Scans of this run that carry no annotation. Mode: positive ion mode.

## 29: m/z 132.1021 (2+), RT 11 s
69.0709/3.6
76.0253/2.1
79.2716/2.1
79.3345/2.4
86.0971/100.0
86.7123/2.3
86.7474/2.3
132.1026/7.5

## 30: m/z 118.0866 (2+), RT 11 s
55.0551/26.9
56.0505/8.6
59.0502/3.1
72.0816/100.0
79.2090/2.4
82.7703/2.2
83.0500/5.6
100.0765/12.5
101.0602/28.9
118.0868/11.5

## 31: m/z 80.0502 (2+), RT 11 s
53.0395/1.2
80.0503/100.0

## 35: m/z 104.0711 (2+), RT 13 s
58.0661/37.8
69.0342/22.2
72.7546/3.2
72.7589/3.4
72.7848/3.3
75.8874/3.5
75.9141/3.3
79.1890/3.2
79.1949/3.0
79.2211/3.1
79.2356/3.1
79.2497/4.4
79.2650/2.7
79.2775/3.0
79.2899/3.2
79.3070/3.0
79.3136/3.3
79.3199/3.4
82.7065/3.6
82.7515/2.7
82.7897/3.7
82.7952/2.7
82.8101/2.8
82.8453/3.1
86.0608/28.8
86.5839/3.1
86.6158/4.1
86.6540/3.2
87.0447/100.0
90.7228/3.8
90.7592/2.9
95.0948/2.9
95.1039/3.7
96.2247/3.4
104.0709/24.6
107.8800/5.5

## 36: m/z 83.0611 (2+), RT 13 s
50.8753/3.0
53.5759/2.9
54.1273/3.6
56.0504/3.5
58.9371/3.9
77.9410/4.0
78.7698/3.5
78.7923/3.7
78.8478/3.7
78.8836/4.2
78.9147/3.6
78.9240/4.5
78.9323/4.0
78.9394/3.4
83.0612/100.0
86.2495/3.6
94.6711/3.8
96.2242/4.6

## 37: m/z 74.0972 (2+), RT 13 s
56.0504/16.2
57.0343/6.6
69.2282/0.7
70.6982/1.1
74.0972/100.0
75.6152/0.7
75.6489/0.9
77.9452/0.8
78.8514/0.9
78.8735/0.8
78.8850/0.9
78.9230/0.8
78.9480/1.0
78.9531/0.8
78.9747/1.2
82.5017/0.7
82.5257/0.7
86.2612/1.1
86.2664/0.9
90.3201/0.8
90.3834/0.9
94.6732/1.1

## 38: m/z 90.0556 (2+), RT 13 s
55.0552/2.3
70.0659/6.8
72.0816/100.0
73.0656/5.0
73.0847/4.6
78.9541/2.1
90.0556/2.6

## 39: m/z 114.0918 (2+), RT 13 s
51.9184/0.6
55.0551/1.3
58.9344/0.8
64.4160/0.7
68.0502/1.1
69.0708/6.7
70.3194/0.9
72.0816/0.9
73.2243/0.7
73.2465/1.2
73.3007/0.7
76.3467/1.0
79.0552/6.4
79.7280/0.8
79.7484/0.8
79.7532/1.2
79.8155/0.8
83.3340/0.9
86.0608/0.8
87.3109/0.8
90.7128/0.7
91.4250/1.0
96.0812/4.7
96.2255/1.1
97.0652/0.8
110.9345/0.9
114.0917/100.0
121.7786/0.8

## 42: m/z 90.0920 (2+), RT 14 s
64.4105/3.0
67.0870/2.4
67.0962/2.2
70.0661/8.4
70.6906/2.4
72.0816/100.0
73.0849/4.7
75.9339/2.1
76.0423/2.3
77.9356/3.2
79.2873/2.6
79.3129/2.1
79.4168/2.5
79.4216/2.7
79.5097/2.9
79.5579/2.8
79.5637/2.9
79.6045/2.9
79.6905/2.2
81.2114/2.6
82.8439/2.1
84.0662/2.3
86.7319/2.5
86.9600/2.7
90.0920/56.9
95.0906/2.7
95.5069/2.6

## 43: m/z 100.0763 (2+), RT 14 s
55.0551/9.3
56.0504/11.5
58.9307/0.8
64.4118/1.1
67.1040/0.9
70.1456/0.8
72.0814/1.2
75.9689/0.8
77.9382/1.1
79.0503/0.9
79.0750/1.2
79.1413/1.1
79.2169/1.1
79.2873/0.8
82.0659/4.5
82.5979/0.9
82.6254/1.1
83.0862/11.9
86.6687/1.3
94.8360/1.0
95.0846/0.8
95.1011/1.0
96.2201/1.2
100.0762/100.0
104.5749/0.9
107.8698/1.1
109.9124/1.1
115.9052/1.0

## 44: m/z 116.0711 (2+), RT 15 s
64.4114/2.1
70.0659/100.0
75.6395/2.1
116.0710/29.0

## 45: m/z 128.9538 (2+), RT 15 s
60.3066/1.8
62.9827/19.3
64.8594/1.8
70.2478/2.4
70.3595/1.8
70.6933/2.4
73.1659/2.5
73.2051/2.6
76.3478/2.1
76.3527/4.4
76.3726/2.3
77.9388/2.2
79.6362/2.1
79.6974/2.5
79.7026/2.4
79.7076/2.7
79.7923/2.1
83.2780/2.1
83.2832/2.9
83.2887/3.0
83.2939/1.9
83.3792/2.1
83.4204/2.3
87.1168/4.1
87.2201/2.0
91.2410/2.4
91.8640/2.0
95.6094/3.5
95.6157/2.1
95.6961/2.0
99.9471/2.0
110.8886/2.2
111.0548/2.4
128.9538/100.0
131.7530/2.2
137.6777/2.1

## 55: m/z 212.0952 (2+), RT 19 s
54.1260/0.9
58.0660/6.2
58.8252/0.8
58.9346/0.9
59.0505/0.6
64.4135/0.9
64.5010/0.7
70.6934/0.8
71.4032/0.7
72.0816/5.3
79.9025/0.8
80.0524/1.1
86.3625/1.0
90.0921/3.3
91.6185/0.8
117.3777/0.8
123.0112/3.3
131.0045/0.8
149.0147/0.7
154.6187/0.7
161.8060/0.7
168.0691/0.8
178.5524/0.7
182.6603/1.0
184.4775/1.0
203.6756/0.8
212.0953/100.0

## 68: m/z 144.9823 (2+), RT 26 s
57.9091/2.2
62.9299/55.4
71.1394/2.4
73.1186/2.6
73.1595/2.5
76.2927/2.7
77.9456/3.5
79.5613/2.8
79.5677/2.9
79.6090/3.1
79.6141/3.0
83.2175/3.0
83.3371/3.2
86.0972/3.2
87.0945/3.3
91.2749/2.7
103.9560/3.2
107.8838/3.4
121.9664/100.0
128.1067/3.2
144.9825/11.7
154.4334/2.4

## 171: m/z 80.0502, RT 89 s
53.0395/1.3
80.0502/100.0

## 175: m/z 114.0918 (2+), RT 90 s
54.1273/0.8
55.0551/1.5
68.0503/0.9
69.0707/4.8
70.3201/0.7
70.6991/0.7
72.2150/0.9
72.3597/0.9
75.5983/0.8
78.6526/0.8
78.9222/1.0
79.0549/6.3
82.2487/1.0
82.2651/1.0
82.4662/0.8
85.9386/0.9
86.3635/1.2
94.4095/0.8
96.0812/4.2
97.0654/1.5
99.2539/1.0
107.8773/1.0
114.0918/100.0
132.1271/0.8

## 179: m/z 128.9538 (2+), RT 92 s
50.8251/1.2
58.8591/1.6
60.3384/1.2
62.9825/19.6
63.3963/1.1
66.0035/1.4
70.6895/1.8
71.4237/1.5
74.6755/1.2
77.7562/1.7
77.9115/1.4
77.9177/1.5
77.9345/1.6
78.0480/1.8
81.2271/1.7
81.4127/1.5
85.1160/1.6
107.8725/1.8
108.4014/1.5
128.9537/100.0
132.1872/1.6

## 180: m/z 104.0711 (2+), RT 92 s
55.7586/22.0
57.0344/24.6
58.0662/47.8
68.9733/22.2
69.0573/24.6
71.8679/21.6
74.9905/34.0
78.1872/25.1
78.2341/23.8
78.2600/26.6
78.2677/21.0
78.2856/43.5
78.3413/30.3
78.3608/30.9
78.3904/20.7
78.5905/23.4
81.8034/36.2
81.8623/29.1
81.8834/30.0
85.5636/25.5
86.0609/100.0
87.0450/49.3
89.6502/31.4
89.6801/20.3
93.8522/23.8
93.9102/22.4
93.9939/19.4
96.2225/23.5
98.5280/24.7
98.6188/24.8
99.7959/30.0
100.5402/23.7
104.0714/45.9
121.7796/27.7

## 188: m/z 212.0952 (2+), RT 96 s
58.0660/5.0
59.0500/0.6
72.0815/3.6
78.7055/0.5
86.0313/0.6
86.0975/0.6
88.0765/0.9
90.0919/2.9
107.8739/0.5
123.0113/3.0
154.1146/0.5
168.0694/0.6
212.0952/100.0

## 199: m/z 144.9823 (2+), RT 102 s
62.9299/52.4
70.6954/2.7
75.1025/2.1
77.9421/2.6
78.4381/2.1
78.4759/4.0
78.4914/2.1
82.0044/2.2
86.0973/3.3
86.3636/3.6
103.7914/2.2
103.9561/3.9
109.2300/2.4
121.9664/100.0
144.9826/14.8
153.8775/2.1

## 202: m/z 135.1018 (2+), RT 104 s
54.1243/19.3
68.5217/19.0
69.3911/19.9
70.8064/17.5
73.0654/100.0
75.2314/26.6
75.4231/26.8
75.5149/20.5
78.5563/18.5
78.5617/28.1
78.7407/29.7
78.8057/19.2
78.8119/16.1
78.8340/22.6
78.8404/20.5
78.8802/17.9
82.2639/21.9
82.3820/29.1
85.7885/18.4
89.0609/21.9
96.2179/25.9
98.9226/21.9
107.8747/27.5
115.3690/21.0
131.9627/21.4
131.9753/20.8
139.5139/21.5
153.9297/31.5
153.9422/19.4

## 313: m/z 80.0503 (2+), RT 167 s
53.0396/1.2
80.0502/100.0

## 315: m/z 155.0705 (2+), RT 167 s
65.0395/6.2
67.0551/9.1
71.0500/9.5
77.7434/2.1
77.9320/2.6
81.0342/3.5
84.9418/2.3
95.0497/100.0
96.0572/3.2
97.0651/10.5
107.8657/2.0
109.0289/2.2
111.0443/2.4
112.0528/3.0
114.0915/9.4
123.0443/2.4
125.0601/11.7
127.0758/22.8
155.0703/54.2
159.0524/2.1

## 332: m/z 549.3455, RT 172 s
55.0552/2.8
120.0810/2.1
122.0967/1.7
136.0758/7.5
136.1119/2.2
180.1017/1.9
197.1072/8.8
198.1154/3.7
210.1152/2.2
211.1229/7.2
212.1307/3.4
225.1388/18.0
226.1466/4.6
239.1546/4.3
240.1620/1.7
241.1696/1.7
255.1117/1.7
257.1650/2.1
269.1293/3.3
285.1602/1.5
299.1755/15.8
300.1833/46.4
300.3627/1.7
424.2598/10.3
425.2675/12.1
426.2774/3.7
549.3436/100.0

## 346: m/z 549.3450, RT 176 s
55.0551/2.0
79.0547/1.1
120.0809/1.7
122.0965/1.2
136.0758/7.2
136.1119/2.1
164.0703/1.9
180.1017/1.4
183.0910/1.3
196.0994/1.6
197.1073/8.2
198.1151/3.5
210.1149/2.6
211.1230/6.6
212.1326/3.0
224.1310/1.3
225.1386/16.6
226.1466/3.1
227.1529/1.3
239.1539/3.2
240.1612/1.5
241.1690/1.4
255.1122/1.3
256.1208/1.2
257.1654/2.1
269.1291/3.6
271.1441/1.5
283.1432/1.1
285.1575/1.3
299.1754/17.0
300.1831/45.8
301.1909/1.1
424.2597/11.5
425.2673/12.1
426.2760/2.7
549.3431/100.0

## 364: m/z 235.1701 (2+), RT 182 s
58.0660/6.1
69.0343/2.7
86.0971/100.0
91.0549/2.2
93.0706/2.1
109.1013/2.0
119.0860/2.7
121.1014/11.3
125.0964/4.6
137.0963/9.1
151.1117/5.1
179.1068/18.0

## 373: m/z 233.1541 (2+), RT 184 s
83.0498/9.1
91.0548/12.1
105.0707/4.4
107.0862/6.8
115.0547/8.4
117.0702/5.8
119.0862/2.4
135.0806/100.0
175.1314/4.5
177.0918/3.6
233.1513/8.8

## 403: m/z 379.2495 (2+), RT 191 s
58.0423/5.7
73.0293/10.4
80.0549/7.3
87.0447/6.0
89.0604/60.3
102.0679/10.4
124.0810/7.0
133.0861/45.4
146.0941/4.5
155.0994/4.3
177.1123/21.4
199.1252/7.0
221.1381/14.0
243.1517/5.1
265.1653/2.4
362.2223/100.0
370.7356/34.1
379.2507/7.1

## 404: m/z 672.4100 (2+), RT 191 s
73.0295/3.1
81.0340/2.3
87.0447/12.6
89.0603/49.0
95.0497/3.1
99.0445/1.9
111.0445/4.4
113.0600/2.3
131.0702/2.1
133.0861/30.0
137.0598/2.5
155.0703/2.6
175.0968/1.7
177.1122/6.7
195.1232/2.0
239.1488/1.9
243.1227/1.8
283.1742/2.0
327.2006/1.5
655.3798/8.3
663.8958/60.1
672.4091/100.0

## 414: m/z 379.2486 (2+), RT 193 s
58.0424/4.4
73.0293/9.8
80.0551/9.9
87.0448/4.8
89.0604/57.6
102.0681/9.9
124.0812/5.9
133.0862/42.9
146.0937/2.3
155.0992/5.5
177.1123/21.4
199.1258/6.1
221.1384/12.9
243.1517/5.8
265.1640/4.7
361.2381/2.1
362.2224/100.0
370.7359/32.3
379.2493/5.5

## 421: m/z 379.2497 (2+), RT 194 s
58.0424/5.7
73.0292/12.2
80.0551/9.0
81.0708/2.4
87.0449/6.2
89.0604/65.9
102.0681/13.3
105.0704/2.1
124.0813/5.6
133.0861/49.3
146.0942/2.2
155.0992/7.5
164.1054/2.2
177.1124/25.0
199.1257/5.4
221.1392/12.8
243.1516/7.4
265.1659/4.2
361.2376/2.1
362.2226/100.0
370.7360/38.6
379.2535/7.2
459.2785/2.0
591.3580/2.1

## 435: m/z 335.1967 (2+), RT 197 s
55.0551/5.9
83.0863/2.7
126.0915/3.8
136.0758/36.8
150.0917/2.3
210.1126/100.0
303.1709/2.7
335.1960/35.6

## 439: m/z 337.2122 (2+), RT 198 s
55.0550/3.3
67.0551/9.8
79.0549/2.1
91.0547/2.0
93.0704/3.9
95.0860/6.0
106.0656/2.1
108.0812/12.3
120.0812/10.8
121.0888/8.4
124.0761/9.0
138.0914/10.9
162.0910/2.6
166.0863/25.1
168.1019/5.2
180.1020/63.6
210.1127/2.1
212.1195/3.0
245.1653/11.7
305.1860/100.0
337.2101/6.5

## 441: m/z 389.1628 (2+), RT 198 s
165.0700/37.9
166.0779/45.0
187.1084/2.5
201.0467/100.0
389.1626/46.0

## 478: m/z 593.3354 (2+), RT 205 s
55.0552/2.2
108.0812/1.8
120.0809/2.4
136.0758/9.4
164.0706/1.6
180.1017/2.6
196.0991/2.2
197.1073/4.2
210.1150/4.7
211.1230/22.6
212.1307/4.6
223.1217/1.8
224.1309/4.2
225.1387/10.2
226.1467/1.7
239.1545/2.6
269.1285/10.3
270.1368/2.3
271.1447/1.2
283.1443/2.0
285.1598/1.7
299.1754/2.2
300.1824/3.8
301.1552/1.1
325.1550/1.1
343.1652/18.7
344.1730/52.1
425.2680/1.5
468.2495/15.0
469.2575/7.8
593.3334/100.0

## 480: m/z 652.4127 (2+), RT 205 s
81.4641/1.3
87.0448/9.0
89.0604/61.6
131.0704/1.6
133.0862/33.2
177.1122/5.3
635.3861/11.9
652.4120/100.0

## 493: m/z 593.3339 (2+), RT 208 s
55.0551/2.1
83.0866/1.1
108.0813/2.0
120.0811/2.5
121.0889/1.2
136.0758/8.5
164.0706/2.1
180.1024/2.6
196.0999/2.3
197.1072/3.9
210.1151/4.3
211.1231/22.5
212.1309/4.6
223.1223/1.7
224.1308/4.3
225.1388/10.0
226.1455/1.7
239.1542/3.0
269.1286/8.9
270.1362/2.3
271.1453/1.3
283.1439/1.8
285.1595/1.6
299.1753/2.7
300.1835/5.4
301.1555/1.8
325.1553/1.1
343.1654/18.0
344.1731/50.3
425.2665/1.8
468.2495/14.5
469.2573/6.8
470.2646/1.1
593.3336/100.0

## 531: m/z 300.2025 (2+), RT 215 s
79.0549/7.6
89.0604/48.1
103.0548/9.7
107.0496/4.0
131.0493/5.6
133.0861/40.2
152.0708/6.1
177.1121/14.7
239.1487/3.1
283.1754/100.0
300.2061/2.6

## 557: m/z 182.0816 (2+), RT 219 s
53.0396/2.2
77.0397/2.9
91.0549/10.1
93.0705/4.3
95.0498/6.2
105.0454/3.2
108.0814/3.9
122.0965/5.0
136.0759/50.8
140.0705/2.2
164.0707/100.0
182.0801/5.6

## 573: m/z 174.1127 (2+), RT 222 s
69.0708/5.8
72.0816/12.3
86.0971/100.0
118.0867/4.9
128.1072/65.6
132.1021/40.7
156.1023/11.4
174.1123/3.0

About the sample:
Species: Homo sapiens
Mass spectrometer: Thermo Q Exactive HF hybrid Orbitrap
Preparation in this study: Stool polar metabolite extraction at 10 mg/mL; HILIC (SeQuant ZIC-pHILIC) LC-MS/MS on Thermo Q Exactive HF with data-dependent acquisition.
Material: feces
Clinical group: peanut allergic
Sample: allergic infant: Allergic 8 yrs; chromatography: HILIC; SeQuant ZIC-pHILIC (150 x 2.1 mm,5um)
Dataset: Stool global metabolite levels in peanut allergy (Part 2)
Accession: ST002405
